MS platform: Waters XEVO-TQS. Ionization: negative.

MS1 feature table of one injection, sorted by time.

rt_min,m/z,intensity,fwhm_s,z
9.02,172.596,3.3e6,42,-
9.02,173.300,1.8e6,26,-
9.02,208.576,1.3e6,16,-
9.07,184.760,1.8e6,21,-
9.07,196.476,1.6e6,32,-
9.07,165.362,1.6e6,58,-
9.07,253.133,1.4e6,63,-
9.07,479.171,1.3e6,18,-
9.11,194.748,4.6e6,16,-
9.15,195.132,4.3e6,34,-
9.15,196.540,1.7e6,37,-
9.15,292.953,1.5e6,50,-
9.20,172.916,3.8e6,69,-
9.20,173.044,3.4e6,61,-
9.20,195.644,1.8e6,29,-
9.20,232.711,1.7e6,37,-
9.20,196.604,1.7e6,40,-
9.20,208.960,1.6e6,58,-
9.20,173.685,1.4e6,21,-
9.20,141.225,1.0e6,47,-
9.20,195.836,9.9e5,18,-
9.20,200.701,9.3e5,24,-
9.24,154.926,2.5e6,13,-
9.24,195.260,1.5e6,50,-
9.24,286.999,1.0e6,18,-
9.24,179.703,8.5e5,18,-
9.24,253.390,7.7e5,21,-
9.29,210.817,1.7e6,16,-
9.29,232.903,1.3e6,37,-
9.29,136.808,9.9e5,29,-
9.33,172.660,3.6e6,34,-
9.33,292.889,2.3e6,18,-
9.33,137.128,1.3e6,32,-
9.33,251.149,7.9e5,13,-
9.37,195.004,5.3e6,24,-
9.37,173.108,3.8e6,84,-
9.37,140.841,1.8e6,32,-
9.37,195.900,1.6e6,21,-
9.37,421.304,1.5e6,21,-
9.37,116.448,1.3e6,32,-
